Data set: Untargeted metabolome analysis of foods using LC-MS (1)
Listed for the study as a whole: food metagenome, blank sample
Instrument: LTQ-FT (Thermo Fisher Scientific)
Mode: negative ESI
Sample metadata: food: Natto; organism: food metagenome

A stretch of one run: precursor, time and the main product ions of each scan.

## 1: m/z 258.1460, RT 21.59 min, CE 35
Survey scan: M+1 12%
[130.0785,999] / [241.1504,393] / [197.0901,264] / [240.1849,149] / [196.0846,107] / [214.1112,76] / [126.9305,45] / [143.0199,11]

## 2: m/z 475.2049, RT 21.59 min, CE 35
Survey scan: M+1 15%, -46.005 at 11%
[457.3422,999] / [431.3495,169] / [346.3420,160] / [456.5118,117] / [345.3666,108] / [430.2895,76] / [413.2467,72] / [284.2426,59] / [328.2039,53] / [445.2953,50] / [444.3101,49] / [439.2241,41] / [294.1739,31] / [227.0493,26] / [229.1437,24] / [215.1536,22] / [395.3218,21] / [359.2672,20] / [298.1906,16] / [259.1376,16] / [241.1668,15] / [388.4020,15]

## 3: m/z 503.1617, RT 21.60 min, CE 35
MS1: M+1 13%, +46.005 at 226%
[484.2879,999] / [485.2281,845] / [458.2159,278] / [459.2517,269] / [373.3926,191] / [341.1783,169] / [472.5086,166] / [473.4492,139] / [387.3016,113] / [383.2125,111] / [443.1020,106] / [486.2247,100] / [355.2466,88] / [257.1646,62] / [356.2573,58] / [388.4092,58] / [467.2863,55] / [441.3046,55] / [469.2034,54] / [338.3017,48] / [414.4876,45] / [374.2125,43]

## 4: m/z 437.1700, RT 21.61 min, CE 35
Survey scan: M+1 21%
[419.2055,999] / [251.1946,123] / [237.1219,117] / [362.2100,59] / [185.0740,41] / [180.0331,32] / [375.2764,31] / [291.1647,24] / [308.1807,20] / [128.0125,19] / [393.3264,19] / [401.2912,14] / [344.3040,14] / [199.1288,13] / [392.1625,13] / [406.2311,12] / [238.1053,11]

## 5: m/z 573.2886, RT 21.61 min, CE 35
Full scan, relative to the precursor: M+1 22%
[555.3401,999] / [554.4415,133] / [437.1668,110] / [328.0865,75] / [529.3706,60] / [511.3187,57] / [556.3571,35] / [323.2103,32] / [438.2456,31] / [538.3499,29] / [231.1578,22] / [329.1350,20] / [542.4103,18] / [528.3262,17] / [537.3185,16] / [217.1143,13] / [543.4900,12] / [210.9725,11]

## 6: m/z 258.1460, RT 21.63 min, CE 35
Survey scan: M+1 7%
[129.9915,999] / [241.1349,396] / [197.0924,296] / [240.1593,122] / [196.1142,107] / [127.0631,40] / [143.0225,13]

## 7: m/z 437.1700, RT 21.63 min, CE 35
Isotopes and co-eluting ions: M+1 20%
[419.3049,999] / [251.2115,143] / [237.1814,129] / [362.2740,58] / [185.0444,48] / [127.9098,39] / [418.2609,35] / [308.2440,35] / [180.1038,26] / [393.3965,25] / [238.1208,24] / [406.2467,22] / [199.0987,21] / [375.3528,19] / [291.1175,18] / [290.1682,18] / [344.2090,15] / [348.2754,14] / [261.1586,13] / [236.2131,13] / [392.3611,10]

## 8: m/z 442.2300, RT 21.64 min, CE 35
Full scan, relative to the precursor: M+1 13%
[398.3513,999] / [412.2996,175] / [341.2330,109] / [424.4547,75] / [394.2513,35] / [351.9752,26] / [252.2323,25] / [380.4018,23] / [395.3165,23] / [242.0804,21] / [327.3263,20] / [313.0448,20] / [201.0404,19] / [406.1381,17] / [281.0396,17] / [195.0674,16] / [234.2667,15] / [212.1167,15] / [266.0203,15] / [228.1569,11]

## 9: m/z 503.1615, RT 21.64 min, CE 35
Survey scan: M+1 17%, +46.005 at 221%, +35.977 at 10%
[484.3148,999] / [485.3759,780] / [459.3049,199] / [458.2293,176] / [472.3465,166] / [373.2444,158] / [473.3753,136] / [387.2570,118] / [442.9477,77] / [486.2953,76] / [467.3447,74] / [415.3224,72] / [388.2590,66] / [355.0445,64] / [383.2520,55] / [440.4990,45] / [413.0587,44] / [341.1759,43] / [441.4082,41] / [323.0233,41] / [369.2498,36] / [356.3484,36]

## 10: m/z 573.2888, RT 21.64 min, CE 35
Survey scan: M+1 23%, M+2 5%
[555.3433,999] / [554.4861,163] / [437.1320,127] / [328.1361,72] / [511.3664,54] / [323.0481,48] / [529.3387,47] / [438.1541,35] / [556.4363,34] / [537.2371,31] / [528.2127,29] / [538.3876,27] / [329.1525,21] / [210.9729,20] / [457.2792,15] / [231.1657,14] / [542.5032,11] / [510.3135,11] / [217.2305,10]

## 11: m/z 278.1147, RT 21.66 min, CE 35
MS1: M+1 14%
[260.1128,999] / [113.9834,21] / [234.2740,15]

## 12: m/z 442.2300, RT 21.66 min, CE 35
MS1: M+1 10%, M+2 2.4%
[398.2949,999] / [412.2883,275] / [341.2607,138] / [424.2788,90] / [380.2674,49] / [242.2581,41] / [252.0655,35] / [355.3942,34] / [423.4100,28] / [234.1756,25] / [425.4167,21] / [195.0897,20] / [327.2941,20] / [411.2334,17] / [224.1549,17] / [296.2373,16] / [283.0965,14] / [171.0177,13] / [201.1207,11]

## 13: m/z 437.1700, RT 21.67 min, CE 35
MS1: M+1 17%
[419.2145,999] / [251.1686,133] / [237.1373,107] / [362.1985,67] / [418.3426,40] / [180.1232,37] / [184.9986,32] / [127.9735,32] / [375.2711,26] / [392.1679,19] / [406.3397,17] / [291.2556,16] / [199.1412,16] / [308.3319,15] / [290.2000,13] / [318.1615,11] / [195.1139,10] / [239.0885,10]

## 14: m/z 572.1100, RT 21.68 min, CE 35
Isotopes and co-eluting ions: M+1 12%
[437.1505,999] / [328.0712,659] / [554.3840,393] / [553.2823,323] / [323.1305,312] / [436.4236,208] / [211.0068,135] / [528.4024,117] / [527.3930,91] / [442.3289,89] / [529.2047,88] / [305.0998,66] / [541.3876,58] / [457.3088,54] / [193.0971,54] / [542.3851,50] / [425.2748,47] / [460.2397,36] / [456.2812,36] / [369.3432,35] / [510.2242,32] / [555.4760,27]

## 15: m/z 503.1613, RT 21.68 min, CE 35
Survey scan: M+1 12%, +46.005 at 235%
[485.2530,999] / [484.2504,581] / [458.4668,199] / [459.4114,154] / [341.0877,134] / [473.3031,122] / [472.3195,99] / [373.1294,96] / [387.3309,92] / [383.1523,84] / [486.3452,82] / [467.3542,72] / [356.2188,71] / [388.3304,71] / [443.0167,52] / [441.4363,51] / [440.4116,47] / [257.1040,44] / [355.2181,36] / [374.1440,35] / [412.8527,34] / [261.2993,34]

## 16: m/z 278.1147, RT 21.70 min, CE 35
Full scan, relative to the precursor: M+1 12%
[260.1249,999] / [114.0116,22] / [234.2352,15]

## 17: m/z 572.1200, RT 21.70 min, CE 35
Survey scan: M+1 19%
[437.2111,999] / [328.1078,661] / [554.3502,344] / [553.3018,318] / [323.1550,306] / [211.0644,128] / [436.2957,101] / [529.1239,90] / [527.3345,70] / [528.3559,66] / [442.3434,65] / [305.0547,62] / [542.4178,52] / [541.5522,39] / [510.4622,36] / [555.3362,33] / [370.1970,31] / [425.4445,31] / [193.0614,30] / [456.2207,29] / [443.2867,28] / [457.3972,25]

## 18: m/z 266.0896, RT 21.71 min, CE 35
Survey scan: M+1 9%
[149.9629,999] / [176.0733,55] / [133.0292,43]

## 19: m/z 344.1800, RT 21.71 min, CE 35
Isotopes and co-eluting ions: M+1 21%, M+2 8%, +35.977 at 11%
[215.0995,999] / [127.9705,530] / [209.1359,464] / [300.3174,292] / [228.1598,276] / [314.2440,182] / [229.2221,181] / [325.2286,159] / [326.2547,89] / [115.9846,57] / [197.1559,54] / [299.2695,43] / [131.0969,39] / [146.0343,36] / [127.0092,22] / [257.1749,21] / [171.1838,21] / [132.0164,19] / [182.1921,17] / [144.9980,16] / [113.9871,14] / [211.1179,13]

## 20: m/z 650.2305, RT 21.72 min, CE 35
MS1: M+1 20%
[383.1350,999] / [632.3294,254] / [631.3563,243] / [236.1320,102] / [341.0587,97] / [578.1566,68] / [606.4487,42] / [605.3705,39] / [248.2580,37] / [503.0769,35] / [604.5322,29] / [485.0161,28] / [613.1160,22] / [221.1101,22] / [614.1590,20] / [569.3786,18] / [323.1525,17] / [633.4196,16] / [535.2770,15] / [504.1896,10] / [620.4187,10] / [520.3212,10]

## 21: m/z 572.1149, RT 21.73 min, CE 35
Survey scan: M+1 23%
[437.1624,999] / [328.0806,601] / [554.3137,348] / [553.2781,308] / [323.1688,303] / [436.4113,198] / [210.9975,133] / [528.4012,92] / [527.3311,75] / [529.2795,72] / [305.1890,60] / [442.2876,51] / [193.0361,48] / [322.3372,44] / [541.3908,39] / [424.6962,33] / [460.2186,30] / [457.3733,30] / [346.1337,28] / [369.2320,26] / [542.2681,25] / [370.1837,22]

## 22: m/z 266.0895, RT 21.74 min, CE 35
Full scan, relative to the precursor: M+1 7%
[149.9513,999] / [176.0095,59] / [132.9856,49] / [248.0560,12]

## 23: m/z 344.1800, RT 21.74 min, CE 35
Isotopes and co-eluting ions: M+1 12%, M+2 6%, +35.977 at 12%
[215.1170,999] / [127.8498,581] / [209.0737,478] / [300.2822,271] / [228.1805,230] / [229.2765,185] / [314.3075,159] / [326.2751,115] / [325.1964,115] / [116.0377,52] / [197.2021,43] / [146.1534,40] / [299.1658,37] / [130.9588,35] / [257.2809,24] / [240.1276,20] / [131.9370,16] / [198.1746,13] / [113.9410,12] / [327.2318,12] / [264.1933,11] / [173.0791,11]

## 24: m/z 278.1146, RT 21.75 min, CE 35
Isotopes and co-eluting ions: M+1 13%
[260.1185,999] / [113.9694,24] / [234.2131,12]

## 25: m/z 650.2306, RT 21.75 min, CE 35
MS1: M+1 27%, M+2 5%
[383.1423,999] / [631.3450,231] / [632.3371,220] / [236.1198,98] / [341.0977,62] / [578.2432,62] / [606.3806,37] / [503.1977,36] / [485.0932,29] / [604.4593,24] / [248.1198,19] / [614.3210,18] / [308.2018,17] / [634.4253,15] / [605.3583,15] / [613.3509,14] / [330.2656,14] / [620.4534,13] / [504.0939,12] / [323.1972,10] / [411.1110,10]

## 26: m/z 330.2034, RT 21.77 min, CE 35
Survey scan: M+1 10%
[286.2101,999] / [229.1420,70] / [300.1960,38] / [312.2017,28] / [311.1945,21] / [268.3287,20] / [183.1244,15] / [181.0386,12]

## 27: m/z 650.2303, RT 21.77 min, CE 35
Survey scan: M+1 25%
[383.2712,999] / [632.3887,156] / [631.3192,146] / [236.1317,103] / [341.1451,80] / [578.1264,60] / [503.1942,31] / [605.6521,25] / [606.4304,23] / [604.3819,22] / [248.0274,19] / [614.2817,18] / [485.2844,16] / [221.0973,15] / [443.0546,15] / [321.2006,12] / [613.3224,11]

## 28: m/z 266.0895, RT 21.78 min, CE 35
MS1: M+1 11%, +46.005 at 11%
[149.9940,999] / [175.9863,55] / [133.0205,48] / [248.1863,12]

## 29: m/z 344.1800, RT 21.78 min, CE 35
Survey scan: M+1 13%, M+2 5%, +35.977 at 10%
[215.1208,999] / [127.9916,543] / [209.1516,495] / [228.2006,230] / [300.3095,220] / [229.2222,133] / [325.2778,123] / [314.1967,105] / [326.2199,94] / [116.0168,55] / [197.1972,54] / [146.1084,45] / [257.1207,30] / [145.1932,23] / [130.9279,20] / [171.1392,17] / [182.2081,14] / [282.3137,12] / [240.1790,11]

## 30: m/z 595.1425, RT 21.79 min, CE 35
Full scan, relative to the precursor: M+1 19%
[460.1412,999] / [328.1382,517] / [577.3008,376] / [346.1570,314] / [576.3721,272] / [551.4597,159] / [550.3796,109] / [564.3598,57] / [560.4277,55] / [565.2938,39] / [559.4768,37] / [462.2058,26] / [211.0119,25] / [480.4846,25] / [533.2316,23] / [532.0636,22] / [442.1773,20] / [578.3854,17] / [520.4959,16] / [558.7034,15] / [193.0616,14] / [507.4018,13]

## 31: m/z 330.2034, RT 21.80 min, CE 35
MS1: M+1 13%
[286.1950,999] / [229.1314,65] / [300.2069,45] / [312.1436,27] / [183.1008,19] / [311.2015,18] / [243.2712,13] / [268.2627,11]

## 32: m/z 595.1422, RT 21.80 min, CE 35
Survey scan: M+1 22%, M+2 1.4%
[460.1567,999] / [328.0793,470] / [346.1652,338] / [577.3106,334] / [576.3502,229] / [551.3716,147] / [550.3895,110] / [560.2735,42] / [565.3863,39] / [564.3801,29] / [533.4349,23] / [211.0687,22] / [442.1994,22] / [559.2647,21] / [532.2608,15] / [300.1722,14] / [578.3333,13] / [462.3881,13] / [406.9991,12] / [494.5195,12] / [549.2377,12] / [520.1676,12]

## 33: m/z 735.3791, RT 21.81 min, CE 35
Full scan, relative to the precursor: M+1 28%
[717.4484,999] / [580.3810,226] / [606.4391,189] / [365.2944,105] / [598.4476,82] / [673.4764,62] / [523.4518,50] / [483.4443,29] / [699.6056,27] / [465.4036,25] / [541.5305,22] / [562.3511,22] / [522.7893,21] / [536.3527,20] / [478.2170,20] / [505.4360,18] / [616.5106,17] / [691.4493,15] / [660.3565,15] / [368.3240,10]

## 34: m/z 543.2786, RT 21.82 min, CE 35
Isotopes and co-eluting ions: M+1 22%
[525.2375,999] / [256.1264,414] / [499.3576,196] / [238.1118,155] / [286.2273,87] / [428.3889,76] / [215.2741,66] / [512.2492,55] / [396.2933,50] / [327.2780,46] / [513.3925,38] / [455.3270,37] / [498.2982,35] / [534.4426,29] / [201.1006,29] / [397.3209,24] / [481.3716,24] / [414.2656,22] / [442.3729,20] / [526.2433,19] / [395.4619,19] / [427.4028,18]

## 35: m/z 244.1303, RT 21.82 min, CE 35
[227.0611,999] / [130.0547,523] / [112.9182,225] / [226.1277,197] / [200.2150,165] / [210.0260,122] / [115.8928,104] / [169.0704,24] / [183.0684,24] / [199.2104,20] / [127.0567,15]

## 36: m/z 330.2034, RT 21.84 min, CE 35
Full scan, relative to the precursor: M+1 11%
[286.2090,999] / [229.2339,68] / [300.2968,53] / [312.1950,27] / [183.1249,23] / [311.2206,22] / [181.0053,14] / [128.0348,13] / [201.1625,12] / [145.0648,11] / [243.2869,10]

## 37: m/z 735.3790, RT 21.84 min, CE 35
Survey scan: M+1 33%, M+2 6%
[717.4095,999] / [606.4986,224] / [580.4727,218] / [598.4877,100] / [365.3086,89] / [523.3892,59] / [673.5604,43] / [478.3457,26] / [465.3980,26] / [718.3659,19] / [541.4686,19] / [655.4745,18] / [699.4174,16] / [505.4254,16] / [483.4402,15] / [536.4547,15] / [660.4312,13] / [616.4374,13] / [522.7241,12] / [562.2898,10]

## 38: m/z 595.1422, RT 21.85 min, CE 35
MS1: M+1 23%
[460.2093,999] / [328.1880,509] / [346.1791,389] / [577.3571,362] / [576.2924,221] / [551.3588,130] / [550.2736,84] / [565.3310,63] / [560.2212,52] / [559.4058,32] / [564.4316,27] / [533.5124,22] / [442.1128,21] / [532.2645,20] / [210.9580,18] / [520.3019,17] / [507.2536,17] / [193.0994,14] / [444.2454,13] / [479.3760,12] / [578.3415,11] / [373.9753,11]

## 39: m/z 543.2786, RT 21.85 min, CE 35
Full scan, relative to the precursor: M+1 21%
[525.3555,999] / [256.1219,455] / [499.3252,176] / [238.1488,136] / [286.2532,104] / [524.4703,87] / [428.3843,75] / [215.1006,74] / [498.5374,65] / [512.3773,44] / [201.0186,43] / [396.3076,42] / [455.3597,39] / [414.3489,33] / [513.4471,30] / [327.3120,28] / [442.3451,28] / [413.1583,27] / [481.4122,26] / [397.3263,23] / [427.3254,23] / [268.2392,20]

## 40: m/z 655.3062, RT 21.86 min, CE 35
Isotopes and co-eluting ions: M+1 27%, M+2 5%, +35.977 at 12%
[637.3730,999] / [636.6049,140] / [521.2751,58] / [441.3102,47] / [503.3761,26] / [458.2922,19] / [567.3766,19] / [593.4329,15] / [592.4392,15] / [610.3775,14] / [438.3553,12] / [611.4722,12] / [242.2141,11] / [539.3667,11] / [568.3734,10]

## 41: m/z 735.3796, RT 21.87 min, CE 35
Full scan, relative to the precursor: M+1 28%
[717.4484,999] / [580.3909,252] / [606.4809,211] / [365.2238,117] / [598.5163,89] / [523.4708,67] / [673.4973,55] / [465.4573,22] / [478.4568,19] / [718.3153,19] / [541.4948,18] / [483.5349,17] / [616.5508,16] / [699.4376,16] / [536.4326,15] / [562.3191,15] / [691.5963,15] / [505.3589,14] / [660.4797,13] / [522.4771,12] / [540.5037,12] / [655.4583,12]

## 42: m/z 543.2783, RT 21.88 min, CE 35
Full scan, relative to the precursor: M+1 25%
[525.2763,999] / [256.2074,486] / [499.4092,194] / [238.1927,111] / [286.2852,108] / [215.2084,72] / [428.3800,66] / [455.3994,46] / [396.2959,44] / [327.1955,33] / [442.3760,33] / [481.2866,31] / [513.5377,31] / [512.5242,25] / [498.3482,25] / [201.2116,22] / [414.5079,21] / [199.1455,20] / [526.3190,19] / [397.2722,17] / [214.1820,16] / [533.4661,16]

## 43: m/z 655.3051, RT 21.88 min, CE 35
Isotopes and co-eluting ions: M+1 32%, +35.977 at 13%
[637.3649,999] / [636.5102,137] / [521.2842,81] / [441.3395,44] / [458.3489,29] / [567.4046,26] / [503.2360,26] / [593.3970,22] / [592.4606,21] / [611.6040,17] / [310.2654,14] / [420.2418,13] / [278.1091,12] / [438.4243,11] / [568.4893,11]

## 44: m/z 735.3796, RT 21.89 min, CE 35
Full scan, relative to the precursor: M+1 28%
[718.4410,999] / [717.4920,387] / [581.4875,199] / [607.4706,176] / [580.4515,126] / [606.4077,123] / [365.2416,122] / [523.4005,68] / [674.4581,67] / [524.4144,63] / [599.5195,62] / [366.3124,48] / [598.4694,37] / [673.5150,26] / [479.3588,25] / [563.3900,23] / [617.4722,21] / [700.5276,20] / [719.3182,17] / [466.3905,17] / [692.4680,17] / [537.4290,17]

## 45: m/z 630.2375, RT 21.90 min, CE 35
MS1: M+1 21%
[612.3565,999] / [386.2628,635] / [611.3083,531] / [288.0595,280] / [369.2640,260] / [244.1109,246] / [613.4207,115] / [586.4363,112] / [585.3852,65] / [594.3595,56] / [325.2591,56] / [514.3506,52] / [227.1911,52] / [226.0979,48] / [497.3376,43] / [516.2722,42] / [568.3820,41] / [515.3705,40] / [342.1942,39] / [368.4517,33] / [210.1048,32] / [351.2865,31]

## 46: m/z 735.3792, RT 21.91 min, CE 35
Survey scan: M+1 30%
[718.4387,999] / [717.5075,310] / [581.4418,188] / [607.4495,188] / [580.4428,118] / [365.2659,99] / [606.4325,84] / [599.4734,64] / [366.2611,57] / [524.4639,53] / [674.4606,52] / [523.3795,47] / [598.4445,45] / [541.4619,24] / [673.4449,20] / [542.4485,19] / [479.3404,19] / [536.5020,17] / [478.4473,16] / [537.4694,15] / [466.4625,15] / [506.4046,15]

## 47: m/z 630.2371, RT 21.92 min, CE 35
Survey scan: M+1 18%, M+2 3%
[612.2947,999] / [386.2232,594] / [611.3186,438] / [288.0565,297] / [369.2218,227] / [244.1273,199] / [586.3112,126] / [613.3251,112] / [325.1003,70] / [226.1008,68] / [585.3303,56] / [226.9850,54] / [594.3032,54] / [497.3217,53] / [342.2025,43] / [568.3288,42] / [368.1962,37] / [210.0537,34] / [515.2690,33] / [599.4335,31] / [514.4836,28] / [351.3033,26]

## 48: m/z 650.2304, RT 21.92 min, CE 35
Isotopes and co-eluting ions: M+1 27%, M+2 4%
[383.1884,999] / [384.2010,272] / [633.3759,175] / [632.2590,142] / [235.9980,138] / [340.9857,73] / [578.1016,62] / [579.2437,51] / [237.1368,42] / [606.5096,36] / [615.4050,27] / [342.0332,26] / [485.1499,25] / [248.1059,25] / [607.4929,24] / [620.4670,15] / [641.8226,14] / [605.6428,13] / [486.1362,13] / [604.8394,13] / [308.1893,13] / [221.0576,13]

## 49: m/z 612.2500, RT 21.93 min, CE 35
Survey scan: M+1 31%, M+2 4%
[568.2243,999] / [316.1930,755] / [594.2981,324] / [593.3160,278] / [550.3835,178] / [378.1674,176] / [360.1442,167] / [419.2839,104] / [334.2418,86] / [581.3506,64] / [524.3406,56] / [483.3743,53] / [272.0885,40] / [482.4023,33] / [377.3107,33] / [184.9866,30] / [582.2594,29] / [549.6621,23] / [465.3881,22] / [239.1014,20] / [523.3907,19] / [576.4291,18]

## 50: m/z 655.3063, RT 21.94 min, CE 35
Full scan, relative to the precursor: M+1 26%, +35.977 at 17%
[637.3406,999] / [636.4556,138] / [521.2999,66] / [567.3774,43] / [441.3134,41] / [592.4888,35] / [458.1672,33] / [438.2577,26] / [503.3375,25] / [593.4997,23] / [420.2928,19] / [619.2192,16] / [310.2029,16] / [611.4736,15] / [376.4043,15] / [215.1229,14] / [568.3934,13] / [439.2708,13] / [489.3484,10] / [392.1635,10]

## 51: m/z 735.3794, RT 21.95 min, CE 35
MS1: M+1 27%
[718.4521,999] / [717.6414,342] / [581.4689,200] / [607.4805,187] / [580.4789,118] / [365.2809,92] / [599.5120,86] / [606.4095,79] / [674.4821,61] / [524.4474,61] / [366.3701,57] / [523.4061,51] / [598.4062,50] / [479.3893,24] / [661.3990,23] / [537.4736,21] / [542.4062,18] / [541.4374,18] / [506.4498,17] / [466.4336,17] / [656.5352,16] / [484.4493,14]

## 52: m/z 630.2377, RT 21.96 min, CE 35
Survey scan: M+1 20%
[612.3561,999] / [386.1497,807] / [611.4546,527] / [288.1260,411] / [244.1088,322] / [369.1807,314] / [586.3970,178] / [613.3872,160] / [227.0715,75] / [325.1826,72] / [342.2186,63] / [585.3421,63] / [516.3359,58] / [210.1307,57] / [594.3791,56] / [497.3444,49] / [596.3679,49] / [514.6240,48] / [368.2337,47] / [226.0928,43] / [243.0954,41] / [568.2448,41]

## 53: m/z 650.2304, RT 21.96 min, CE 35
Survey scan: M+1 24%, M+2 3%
[383.2003,999] / [384.2738,134] / [633.3284,106] / [236.0402,99] / [632.2953,97] / [341.0273,75] / [578.0866,70] / [606.4120,25] / [248.1099,21] / [607.3750,21] / [578.9539,20] / [484.7325,20] / [221.1032,18] / [308.2618,17] / [322.9865,14] / [614.2775,13] / [237.1423,11]

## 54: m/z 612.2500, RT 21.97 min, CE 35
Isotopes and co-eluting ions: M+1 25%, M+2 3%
[316.1544,999] / [568.3360,955] / [593.2866,448] / [594.3024,340] / [550.3287,256] / [378.1886,232] / [360.1978,206] / [581.3719,182] / [582.3226,118] / [567.2642,107] / [419.3321,105] / [524.3261,80] / [334.1293,72] / [272.1634,52] / [482.3135,46] / [506.4105,41] / [475.1637,40] / [483.3798,37] / [551.3555,24] / [523.3850,23] / [342.1780,23] / [184.9711,22]

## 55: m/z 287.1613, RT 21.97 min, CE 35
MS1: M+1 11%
[257.2108,999] / [213.2307,56] / [200.1784,46] / [130.0856,34] / [269.1785,23] / [211.1453,16] / [202.1172,14] / [242.2507,14] / [215.1085,13] / [185.0519,12] / [172.0198,11] / [243.1038,10] / [182.2296,10]

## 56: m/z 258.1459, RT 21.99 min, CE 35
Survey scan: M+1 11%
[129.9830,999] / [241.2153,402] / [197.1008,277] / [240.2369,140] / [196.1073,117] / [214.2063,68] / [127.0189,46] / [222.1775,15] / [145.0253,13] / [168.9648,11]

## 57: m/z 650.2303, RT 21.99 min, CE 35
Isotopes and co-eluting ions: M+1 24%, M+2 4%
[383.1794,999] / [384.2036,378] / [633.3223,234] / [632.2880,157] / [236.0628,133] / [340.9887,110] / [578.0723,85] / [237.2193,38] / [485.2911,38] / [641.6475,35] / [579.1384,35] / [606.4221,28] / [605.3417,27] / [248.0759,24] / [607.5040,23] / [621.3203,21] / [615.4165,20] / [620.4644,20] / [341.9598,14] / [220.9749,14] / [486.0748,12] / [454.6766,11]

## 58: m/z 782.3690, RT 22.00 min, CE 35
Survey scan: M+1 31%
[764.4499,999] / [586.3856,918] / [752.4260,363] / [343.2332,283] / [734.4498,148] / [763.8228,146] / [606.4443,120] / [568.4437,116] / [313.2780,114] / [438.3383,92] / [325.1285,75] / [746.3568,72] / [567.4423,63] / [556.3512,61] / [437.3239,58] / [295.1172,54] / [765.4719,53] / [747.3251,38] / [737.4344,36] / [738.4423,35] / [410.2159,31] / [420.3718,27]

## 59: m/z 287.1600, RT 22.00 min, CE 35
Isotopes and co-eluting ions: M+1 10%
[257.1543,999] / [213.2460,56] / [200.1147,44] / [130.0738,23] / [269.2060,19] / [215.0484,18] / [185.1137,15] / [172.0859,14] / [202.1777,12] / [158.0321,11] / [104.0236,11] / [244.2419,10]

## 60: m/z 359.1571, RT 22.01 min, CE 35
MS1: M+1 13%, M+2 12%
[341.2712,999] / [314.2344,83] / [315.2890,79] / [229.1773,23] / [329.3285,21] / [257.1542,14] / [213.2043,11]

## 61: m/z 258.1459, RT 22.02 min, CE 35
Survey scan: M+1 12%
[130.0086,999] / [241.1461,423] / [197.1207,231] / [240.1939,132] / [196.1205,112] / [214.2576,81] / [127.0808,39] / [143.1355,19]

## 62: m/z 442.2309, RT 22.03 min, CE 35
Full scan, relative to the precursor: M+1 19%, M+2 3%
[398.2606,999] / [412.3355,109] / [341.2536,102] / [424.3094,66] / [380.3348,34] / [252.2053,27] / [195.1222,24] / [242.1719,23] / [234.1665,19] / [283.1562,18] / [296.1452,16] / [423.2585,16] / [397.1989,13]

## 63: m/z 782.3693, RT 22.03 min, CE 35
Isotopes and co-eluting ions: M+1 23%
[764.3975,999] / [586.3169,787] / [752.3835,361] / [343.1995,341] / [734.3673,194] / [313.2182,160] / [568.3937,133] / [438.2621,124] / [606.3705,113] / [325.1599,112] / [763.7705,107] / [556.3785,99] / [746.2537,93] / [765.3212,56] / [738.3934,51] / [420.3072,48] / [567.4031,43] / [295.0946,38] / [437.2421,33] / [618.0194,32] / [477.3327,30] / [720.4208,29]
